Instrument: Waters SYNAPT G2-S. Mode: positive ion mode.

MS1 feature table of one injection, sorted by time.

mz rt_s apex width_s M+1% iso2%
368.425 202 1.4e4 93 - -
302.248 202 2.3e3 171 - -
980.593 202 2.1e3 104 - -
333.147 202 1.8e3 40 - -
727.450 207 2.8e3 194 66 -
625.920 210 3.9e3 186 - -
705.437 210 3.5e3 373 68 -
617.886 210 2.9e3 177 - -
661.912 210 2.9e3 367 - -
543.339 210 2.8e3 373 - -
639.899 210 2.7e3 194 - -
513.888 210 2.6e3 206 - -
316.263 210 2.5e3 180 - -
267.172 210 2.5e3 344 - -
587.868 210 2.5e3 174 - -
892.541 210 2.2e3 130 - -
211.110 210 1.9e3 148 - -
121.101 210 1.8e3 55 - -
647.933 213 4.0e3 128 82 -
660.438 213 3.0e3 296 - -
519.041 213 2.9e3 124 - -
573.359 213 2.9e3 350 - -
298.347 213 2.7e3 370 - -
908.551 213 2.4e3 177 - -
952.578 213 2.3e3 174 - -
1040.630 213 2.3e3 171 - -
683.972 213 2.1e3 20 - -
691.959 216 4.4e3 200 - -
1008.739 216 4.1e3 197 - -
749.037 216 3.7e3 178 - -
683.925 216 2.9e3 289 - -
338.231 216 2.8e3 350 - -
1082.802 216 2.7e3 84 - -
551.345 216 2.5e3 194 - -
416.373 216 2.3e3 186 - -
289.253 216 2.2e3 79 - -
678.474 216 2.0e3 23 - -
726.523 219 1.3e4 180 - -
557.413 219 1.2e4 261 - -
791.559 219 1.2e4 139 83 -
755.531 219 7.4e3 107 - -
540.902 219 7.3e3 142 - -
814.074 219 6.6e3 180 - -
669.946 219 4.7e3 191 - -
533.385 219 2.7e3 347 - -
327.229 219 2.7e3 315 - -
994.750 219 2.6e3 87 - -
151.097 219 2.5e3 315 - -
548.900 219 2.5e3 142 - -
1097.795 219 2.4e3 61 - -
906.702 219 2.4e3 35 - -
503.308 219 2.0e3 55 - -
634.449 219 2.0e3 78 - -
904.693 222 1.4e4 124 - -
756.550 222 1.0e4 20 - -
312.326 222 8.8e3 174 - -
518.889 222 6.6e3 159 - -
535.901 222 4.7e3 273 - -
585.430 222 4.3e3 171 - -
603.908 222 3.4e3 177 - -
491.373 222 3.4e3 341 - -
195.123 222 3.0e3 373 - -
735.986 222 2.8e3 200 - -
1126.829 222 2.8e3 128 - -
570.913 222 2.7e3 67 - -
672.981 222 2.6e3 113 - -
568.477 222 2.6e3 93 - -
661.958 222 2.4e3 52 95 -
506.391 222 2.4e3 76 - -
534.387 222 2.3e3 49 - -
504.365 222 2.3e3 58 - -
139.086 222 2.2e3 180 - -
482.861 222 2.2e3 58 - -
312.168 222 2.2e3 108 - -
461.358 222 2.0e3 64 - -
689.993 225 1.2e4 273 47 -
816.641 225 1.1e4 116 - -
1168.850 225 1.0e4 131 64 26
579.927 225 9.8e3 227 41 -
303.305 225 6.0e3 108 - -
836.087 225 4.2e3 139 61 -
1052.766 225 4.2e3 159 - -
778.045 225 3.6e3 238 - -
650.968 225 3.4e3 136 106 -
455.337 225 3.0e3 139 - -
700.556 225 3.0e3 165 - -
652.411 225 2.9e3 370 - -
394.303 225 2.7e3 157 - -
1145.754 225 2.6e3 72 - -
758.500 225 2.6e3 78 - -
513.364 225 2.5e3 15 - -
341.265 225 2.5e3 347 - -
965.717 225 2.5e3 96 - -
584.474 225 2.4e3 41 - -
1189.782 225 2.3e3 64 - -
546.398 225 2.2e3 81 - -
481.297 225 2.1e3 35 - -
419.315 228 1.4e4 154 - -
711.505 228 1.2e4 305 70 -
275.164 228 1.0e4 157 - -
391.284 228 7.5e3 267 35 -
949.722 228 7.1e3 131 32 -
360.324 228 6.0e3 46 - -
474.863 228 4.6e3 133 61 -
503.327 228 3.6e3 178 - -
85.101 228 3.6e3 191 - -
1184.845 228 3.3e3 145 64 -
251.047 228 3.2e3 353 - -
319.226 228 3.0e3 306 - -
609.281 228 3.0e3 271 - -
857.598 228 2.9e3 134 - -
339.289 228 2.9e3 26 - -
353.266 228 2.9e3 148 - -
552.483 228 2.8e3 127 - -
135.117 228 2.7e3 218 - -
1013.675 228 2.7e3 96 - -
150.027 228 2.5e3 165 - -
350.303 228 2.5e3 67 - -
1057.703 228 2.4e3 78 - -
1101.729 228 2.3e3 72 - -
303.232 228 2.3e3 47 - -
425.325 228 2.2e3 32 - -
469.357 228 2.2e3 66 - -
877.663 228 2.2e3 44 - -
969.650 228 2.1e3 73 - -
628.500 228 2.1e3 40 - -
992.744 231 1.3e4 124 - -
860.665 231 1.2e4 136 49 -
1036.771 231 1.2e4 127 61 20
1124.824 231 1.1e4 108 64 -
772.613 231 8.9e3 142 46 -
535.400 231 7.9e3 337 28 -
813.572 231 7.4e3 142 51 -
584.928 231 5.5e3 186 - -
606.941 231 4.5e3 200 85 -
628.954 231 4.5e3 113 70 -
727.024 231 4.4e3 174 - -
920.687 231 4.3e3 215 58 -
497.378 231 4.2e3 136 - -
832.634 231 4.1e3 279 54 -
1140.817 231 3.9e3 151 68 -
548.393 231 3.6e3 203 - -
744.582 231 3.4e3 200 - -
756.534 231 3.3e3 136 - -
906.687 231 3.1e3 585 - -
736.488 231 3.1e3 226 - -
465.340 231 3.0e3 350 - -
308.207 231 3.0e3 370 - -
771.050 231 2.8e3 128 - -
581.894 231 2.7e3 107 - -
612.504 231 2.7e3 125 - -
255.232 231 2.0e3 26 - -
623.953 236 1.3e4 318 - -
1080.798 236 1.2e4 127 - -
748.536 236 1.2e4 163 - -
483.372 236 6.5e3 145 - -
817.643 236 5.1e3 130 - -
513.385 236 5.0e3 218 - -
616.959 236 5.0e3 116 - -
519.386 236 4.5e3 174 - -
640.535 236 4.2e3 140 - -
713.972 236 3.9e3 113 - -
692.462 236 3.5e3 270 - -
421.332 236 3.2e3 238 - -
729.591 236 3.0e3 145 - -
533.717 236 3.0e3 162 96 -
757.998 236 2.6e3 87 - -
504.873 236 2.5e3 157 - -
694.994 236 2.1e3 46 104 -
579.426 239 1.4e4 315 - -
948.719 239 1.2e4 142 - -
557.915 239 6.9e3 296 51 -
505.890 239 5.5e3 148 - -
788.609 239 4.3e3 189 - -
1096.793 239 3.8e3 189 - -
563.068 239 2.9e3 50 - -
526.887 239 2.8e3 148 - -
1053.769 239 2.5e3 148 - -
683.972 239 2.1e3 44 - -
772.547 242 1.1e4 26 - -
393.300 242 8.9e3 302 - -
684.561 242 5.6e3 142 42 -
799.558 242 3.4e3 232 - -
548.727 242 2.8e3 130 - -
545.344 242 2.4e3 78 - -
993.748 245 7.6e3 104 - -
1081.801 245 7.5e3 128 - -
167.034 245 5.3e3 206 - -
420.318 245 4.2e3 151 - -
276.169 245 3.3e3 704 - -
293.174 245 2.8e3 241 - -
521.332 245 2.8e3 350 - -
141.164 245 2.8e3 113 - -
858.100 245 2.7e3 61 - -
261.148 245 2.5e3 171 - -
696.437 245 2.5e3 347 - -
452.849 245 2.5e3 81 - -
447.404 245 2.2e3 108 - -
925.624 245 2.0e3 55 - -
329.324 245 2.0e3 15 - -
